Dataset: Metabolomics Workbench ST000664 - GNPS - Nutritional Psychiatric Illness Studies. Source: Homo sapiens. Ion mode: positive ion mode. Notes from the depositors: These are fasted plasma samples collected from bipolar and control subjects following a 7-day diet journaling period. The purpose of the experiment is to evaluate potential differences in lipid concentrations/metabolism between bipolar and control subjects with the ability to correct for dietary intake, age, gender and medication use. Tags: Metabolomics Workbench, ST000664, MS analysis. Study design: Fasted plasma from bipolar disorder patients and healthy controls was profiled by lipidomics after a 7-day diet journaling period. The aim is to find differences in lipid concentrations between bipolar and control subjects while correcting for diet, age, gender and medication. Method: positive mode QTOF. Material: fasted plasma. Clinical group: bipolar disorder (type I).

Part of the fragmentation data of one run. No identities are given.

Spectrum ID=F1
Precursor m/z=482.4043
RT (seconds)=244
m/z intensidade
89.0602 7
133.0850 10
177.1129 8
281.0574 3
282.2820 3
283.0484 2
283.1754 47
323.2253 6
438.2637 2
441.3271 2
447.3683 3
465.3817 16
465.4125 3
482.4014 100

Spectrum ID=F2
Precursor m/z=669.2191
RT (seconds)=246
m/z intensidade
59.0612 19
195.0338 7
279.0846 1
371.0657 2
429.2201 1
669.2149 100

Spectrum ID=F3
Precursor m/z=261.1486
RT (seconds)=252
m/z intensidade
71.9514 15
98.9759 100
99.9766 45
140.0041 15
141.0062 5
141.0381 5
158.9964 41
159.0339 22
160.0000 22
200.9651 18
201.0381 46
201.0641 12

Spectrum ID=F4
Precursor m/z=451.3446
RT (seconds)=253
m/z intensidade
55.0563 4
59.0617 100
214.9535 25
390.9752 61
390.9905 22
451.3441 72

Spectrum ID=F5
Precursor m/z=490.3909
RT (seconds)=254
m/z intensidade
83.0874 13
100.1127 73
490.3852 100

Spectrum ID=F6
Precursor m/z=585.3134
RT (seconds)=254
m/z intensidade
116.9685 6
195.0361 100
585.3207 12

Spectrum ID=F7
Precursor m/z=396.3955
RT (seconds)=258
m/z intensidade
57.0714 6
59.0625 100
71.0875 4
101.0598 9
113.1310 8
149.0237 84
249.0829 6
261.1462 11
336.0601 7
336.3447 4
338.3451 7
379.2124 35
379.3053 11
396.3968 76

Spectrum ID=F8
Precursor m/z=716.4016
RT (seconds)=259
m/z intensidade
119.0849 25
285.1807 4
335.2637 8
431.2261 19
497.2036 5
539.2933 9
563.2903 21
565.2990 51
699.3682 100
699.5651 4
716.4047 56

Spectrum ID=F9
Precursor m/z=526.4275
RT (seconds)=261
m/z intensidade
89.0611 2
133.0844 9
177.0905 16
177.1116 2
184.0692 1
239.1495 1
309.1850 2
327.1973 26
509.1816 3
509.3895 5
509.4068 2
523.7299 3
526.4296 100

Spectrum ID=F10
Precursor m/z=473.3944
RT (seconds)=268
m/z intensidade
59.0624 100
116.9684 9
195.0345 31
237.0858 13
279.0962 12
293.0055 5
413.2609 6
473.3976 76

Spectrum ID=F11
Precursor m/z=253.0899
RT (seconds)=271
m/z intensidade
59.0626 33
116.9678 60
134.9779 5
195.0359 100
253.0894 11

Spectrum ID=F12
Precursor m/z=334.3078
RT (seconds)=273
m/z intensidade
148.8915 7
151.0683 1
187.1065 2
225.0524 3
232.9883 19
250.9921 6
253.1107 2
256.9625 2
274.9706 2
292.9915 1
293.0043 2
293.0128 5
299.1915 5
311.0191 5
311.0266 2
317.2136 3
317.2456 3
334.3090 100

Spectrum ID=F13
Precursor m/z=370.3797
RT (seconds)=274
m/z intensidade
59.0621 100
227.1267 8
293.0084 5
312.3217 20
325.3235 5
325.3351 9
335.1502 11
335.2910 8
353.3016 17
370.3824 85

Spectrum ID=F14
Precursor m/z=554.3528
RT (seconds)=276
m/z intensidade
217.0173 100
360.3247 6
371.1042 4
554.3545 23

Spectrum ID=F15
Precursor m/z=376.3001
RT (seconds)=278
m/z intensidade
57.0723 5
71.0855 12
182.1845 19
256.9679 37
267.2708 38
285.2745 28
341.2694 22
341.2996 61
341.3174 40
359.3153 100
374.2747 23

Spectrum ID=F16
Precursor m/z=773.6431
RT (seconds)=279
m/z intensidade
376.2903 12
419.3176 6
436.3089 100
773.6482 59

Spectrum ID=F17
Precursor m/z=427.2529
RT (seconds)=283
m/z intensidade
164.9861 10
179.0016 17
180.9807 4
192.9781 1
194.9963 6
196.9744 1
210.9952 1
219.0399 1
247.0648 11
261.0815 3
263.0611 2
329.1413 1
427.2534 100

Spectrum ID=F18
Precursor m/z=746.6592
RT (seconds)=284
m/z intensidade
360.3258 46
409.3307 100
746.6668 17

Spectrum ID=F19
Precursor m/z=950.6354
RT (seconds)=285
m/z intensidade
259.1709 18
527.3052 2
543.2974 3
599.3638 4
621.3156 3
655.4281 1
691.3517 6
709.3643 11
747.4117 6
765.4255 10
803.4747 7
821.4843 12
841.5327 2
859.5426 6
877.5380 1
897.5952 2
915.5976 5
950.6393 100

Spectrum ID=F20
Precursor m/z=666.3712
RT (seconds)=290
m/z intensidade
509.1852 11
565.2472 8
621.3111 100
666.3691 100

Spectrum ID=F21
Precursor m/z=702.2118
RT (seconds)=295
m/z intensidade
223.0635 11
266.9998 10
281.0519 16
297.0832 8
341.0187 24
355.0710 55
371.1029 48
429.0885 34
445.1221 34
643.2939 100
644.2961 68
667.1756 10
702.2142 87

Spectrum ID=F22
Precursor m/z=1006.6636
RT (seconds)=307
m/z intensidade
458.4283 3
471.2360 3
487.1978 3
527.3063 2
581.3163 3
599.3237 5
653.2538 7
653.2762 4
709.3236 9
731.4071 4
747.3704 2
765.3847 16
803.4248 3
821.4461 15
821.4814 4
933.5610 5
944.4664 2
1006.6683 100

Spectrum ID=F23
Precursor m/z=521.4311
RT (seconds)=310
m/z intensidade
59.0623 38
195.0361 23
400.9546 2
427.3728 5
445.3568 6
445.3791 12
503.4269 2
521.4348 100

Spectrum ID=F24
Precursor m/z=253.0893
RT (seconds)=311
m/z intensidade
59.0623 40
88.9378 4
116.9680 81
134.9774 6
195.0366 100
253.0913 12

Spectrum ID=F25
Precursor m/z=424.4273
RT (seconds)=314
m/z intensidade
59.0624 96
133.0878 5
149.0261 6
239.1494 18
407.3354 9
424.4261 100

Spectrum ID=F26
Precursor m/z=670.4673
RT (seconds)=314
m/z intensidade
119.0858 23
239.2383 28
385.2986 52
501.3412 11
501.3622 20
519.3676 93
635.5288 7
653.4485 100
670.4633 80

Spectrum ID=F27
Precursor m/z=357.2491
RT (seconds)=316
m/z intensidade
79.0572 4
104.1087 3
118.9190 6
136.9213 2
162.9451 25
180.9599 4
184.0728 6
236.2427 19
239.1444 3
240.0242 3
256.9669 2
264.2659 10
283.2642 6
284.2554 3
284.2782 6
338.9720 6
348.2441 36
357.2508 100

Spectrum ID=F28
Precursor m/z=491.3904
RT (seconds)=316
m/z intensidade
59.0625 64
100.1119 6
195.0283 16
431.1644 3
491.3846 100

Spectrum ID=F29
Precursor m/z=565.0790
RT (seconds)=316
m/z intensidade
195.0371 26
310.9972 5
329.0067 14
371.0543 100
565.0859 9

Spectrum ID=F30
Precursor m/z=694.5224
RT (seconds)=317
m/z intensidade
280.2658 3
407.2579 5
448.7911 4
458.4277 3
474.4707 6
492.4698 9
579.5342 74
664.9769 4
694.5167 100

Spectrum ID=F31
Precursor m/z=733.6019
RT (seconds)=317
m/z intensidade
184.0733 34
675.5433 100
733.5920 28

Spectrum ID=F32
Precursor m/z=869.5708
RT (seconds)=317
m/z intensidade
184.0730 20
675.5436 100
697.5208 8
869.5738 20

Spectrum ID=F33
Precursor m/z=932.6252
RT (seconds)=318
m/z intensidade
259.1707 94
591.4376 5
599.5090 7
803.4766 8
803.5013 7
841.5143 9
859.5132 22
859.5405 29
872.4766 5
897.5775 16
897.5995 14
915.5923 41
915.6342 10
932.6223 100

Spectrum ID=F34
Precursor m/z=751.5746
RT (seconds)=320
m/z intensidade
184.0739 26
568.4391 3
692.4223 1
692.4426 2
733.5688 1
749.1632 3
751.5772 100

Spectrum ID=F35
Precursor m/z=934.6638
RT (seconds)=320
m/z intensidade
415.1768 23
471.2393 30
527.3008 53
563.2289 13
581.2379 32
583.3627 11
619.2905 16
637.3012 45
639.4260 11
675.3537 27
693.3645 62
731.4163 42
749.4277 100
787.4812 9
805.4880 31
843.5432 7
861.5528 11
899.6069 6

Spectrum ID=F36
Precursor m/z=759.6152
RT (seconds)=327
m/z intensidade
184.0738 32
701.5611 100

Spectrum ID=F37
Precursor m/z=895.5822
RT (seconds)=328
m/z intensidade
184.0737 19
701.5607 100
895.5888 21

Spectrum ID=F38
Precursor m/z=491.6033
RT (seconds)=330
m/z intensidade
59.0621 22
60.0631 1
83.0871 1
100.1117 4
101.1149 3
165.0892 15
166.0986 4
195.0423 3
323.1042 7
364.3226 4
430.3814 6
433.3584 2
435.2231 4
456.3639 5
459.3869 5
491.6002 100

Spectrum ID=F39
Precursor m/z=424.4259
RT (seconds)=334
m/z intensidade
59.0630 100
239.1488 12
355.2473 8
364.2608 21
407.3383 6

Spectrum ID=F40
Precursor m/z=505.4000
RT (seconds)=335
m/z intensidade
59.0624 100
505.4026 62

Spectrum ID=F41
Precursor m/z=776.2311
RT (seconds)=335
m/z intensidade
184.0735 30
185.0754 7
223.0629 6
266.9993 5
281.0515 16
297.0850 8
341.0174 16
355.0698 43
371.1004 43
429.0909 20
445.1215 21
503.1075 12
519.1400 8
593.4539 5
717.4440 5
725.1724 3
741.1950 15
776.2311 100

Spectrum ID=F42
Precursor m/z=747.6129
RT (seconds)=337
m/z intensidade
184.0733 33
689.5553 100
747.6044 28

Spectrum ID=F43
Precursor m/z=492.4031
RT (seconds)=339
m/z intensidade
100.1163 9
109.1007 4
165.1094 6
195.0335 6
251.0460 15
298.2427 5
307.1075 40
313.2756 100
363.1499 5
363.1719 54
363.1914 7
419.2362 39
419.2527 15
429.3760 44
447.3480 42
475.2779 8
475.2996 65
492.4022 45

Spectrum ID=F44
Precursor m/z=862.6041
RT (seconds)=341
m/z intensidade
184.0728 10
804.5538 100
862.6052 15

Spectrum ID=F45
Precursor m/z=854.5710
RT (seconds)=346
m/z intensidade
184.0727 15
577.5189 26
837.5510 3
854.5687 100

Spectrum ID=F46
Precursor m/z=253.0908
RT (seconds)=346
m/z intensidade
59.0630 38
116.9683 60
134.9788 5
195.0374 100
253.0916 9

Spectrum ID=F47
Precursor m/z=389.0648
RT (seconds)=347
m/z intensidade
116.9681 26
195.0361 100
371.0536 17
389.0690 7

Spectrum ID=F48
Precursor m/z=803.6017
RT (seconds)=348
m/z intensidade
146.9816 2
184.0730 38
219.1754 4
220.1756 3
598.5047 3
609.3806 2
619.4669 6
620.4720 31
743.4604 2
744.4679 37
752.5086 3
780.5627 2
803.6023 100

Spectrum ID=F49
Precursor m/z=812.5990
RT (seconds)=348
m/z intensidade
184.0729 17
627.5276 12
754.5362 100
812.5919 70

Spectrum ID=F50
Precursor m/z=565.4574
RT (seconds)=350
m/z intensidade
59.0626 6
195.0365 20
311.0009 5
329.0088 11
371.0551 100
489.3950 15
565.4571 17

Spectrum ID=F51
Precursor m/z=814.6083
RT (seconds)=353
m/z intensidade
184.0734 14
756.5538 100
814.6059 17

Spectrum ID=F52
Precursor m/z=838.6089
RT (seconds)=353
m/z intensidade
184.0731 12
780.5529 100
838.6066 16

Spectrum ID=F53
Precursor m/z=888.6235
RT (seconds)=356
m/z intensidade
184.0736 9
628.5364 11
830.5687 100
888.6270 19

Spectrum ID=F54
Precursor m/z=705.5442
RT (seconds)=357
m/z intensidade
184.0735 100
185.0764 39
186.0779 17
687.5699 5

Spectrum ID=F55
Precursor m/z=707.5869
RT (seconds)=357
m/z intensidade
124.9990 1
184.0729 17
185.0766 10
186.0766 11
187.0798 3
707.5882 100

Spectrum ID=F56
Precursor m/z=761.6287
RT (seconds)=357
m/z intensidade
184.0734 28
703.5748 100
761.6237 10

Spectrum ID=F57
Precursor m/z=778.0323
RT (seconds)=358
m/z intensidade
184.0736 73
185.0758 7
573.4861 5
595.4639 17
719.4684 7
725.5526 7
756.5520 70
757.5569 100
758.5616 52
758.5950 4
776.0334 4

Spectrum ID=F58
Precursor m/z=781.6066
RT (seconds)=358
m/z intensidade
124.9997 7
184.0732 100
185.0761 40
779.0494 14

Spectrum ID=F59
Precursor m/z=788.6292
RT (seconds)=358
m/z intensidade
184.0730 26
603.5327 6
647.5034 7
730.5399 5
770.6122 1
780.5540 17
781.5566 3
788.6262 100

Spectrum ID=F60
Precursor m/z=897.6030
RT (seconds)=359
m/z intensidade
184.0729 22
703.5758 100
897.6045 21

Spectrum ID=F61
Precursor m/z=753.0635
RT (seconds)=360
m/z intensidade
184.0731 41
542.4918 14
619.4693 15
666.4832 28
703.5756 68
725.5549 100
743.4634 16
753.0528 15

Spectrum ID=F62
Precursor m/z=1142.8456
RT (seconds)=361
m/z intensidade
184.0729 20
542.4946 5
619.4644 5
666.4868 12
703.5750 90
725.5562 100
726.5619 9
743.4671 7
780.5543 40
802.5362 60

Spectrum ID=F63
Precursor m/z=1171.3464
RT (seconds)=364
m/z intensidade
184.0727 11
744.5534 6
745.5574 4
756.5540 17
757.5579 5
778.5339 5
780.5551 100
781.5576 31
782.5677 49
783.5699 11
802.5453 4
803.5376 4
804.5523 8
806.5718 16

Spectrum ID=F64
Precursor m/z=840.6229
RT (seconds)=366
m/z intensidade
184.0739 13
782.5670 100
840.6177 17

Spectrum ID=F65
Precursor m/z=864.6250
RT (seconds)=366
m/z intensidade
184.0741 10
806.5682 100
864.6216 17

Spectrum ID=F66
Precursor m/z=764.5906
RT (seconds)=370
m/z intensidade
184.0735 13
339.2909 8
623.5033 100
706.5378 20

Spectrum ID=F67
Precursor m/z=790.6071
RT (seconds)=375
m/z intensidade
184.0735 23
369.3511 6
732.5535 100
756.5576 5
757.5524 5

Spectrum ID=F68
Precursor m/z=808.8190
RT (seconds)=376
m/z intensidade
125.0000 7
184.0730 100
185.0760 50
186.0776 24
805.9829 14

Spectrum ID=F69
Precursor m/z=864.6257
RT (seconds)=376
m/z intensidade
184.0730 11
806.5673 100
864.6226 12

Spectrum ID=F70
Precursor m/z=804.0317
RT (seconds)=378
m/z intensidade
184.0740 53
185.0768 6
621.4854 6
745.4770 5
782.5687 77
783.5732 100
784.5740 45

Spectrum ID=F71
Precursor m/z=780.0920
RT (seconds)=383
m/z intensidade
184.0734 58
185.0757 6
597.4845 11
721.4810 10
758.5690 71
759.5724 100
760.5743 49

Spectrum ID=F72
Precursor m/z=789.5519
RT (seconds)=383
m/z intensidade
184.0726 9
185.0752 2
478.3320 11
502.3298 5
526.3248 5
526.3466 2
575.5063 3
604.5454 3
661.4214 5
688.2688 2
758.5636 2
759.5688 1
761.4608 2
782.5441 3
782.5870 2
784.5673 4
787.0237 3
789.5458 100

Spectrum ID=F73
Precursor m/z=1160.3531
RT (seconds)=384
m/z intensidade
184.0728 9
721.4697 5
745.4738 4
758.5692 77
759.5719 12
780.5528 100
781.5533 17
782.5706 39
804.5511 47
1160.3381 42

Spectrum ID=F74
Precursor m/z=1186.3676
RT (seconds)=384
m/z intensidade
184.0728 18
758.5731 100
759.5750 35
780.5524 14
781.5527 12
782.5661 84
783.5753 16
806.5646 44
807.5686 15
808.5781 61
809.6030 14
820.5880 7
830.5554 6
831.5660 6
832.5828 47
833.5797 8
854.5626 6
1186.3589 21
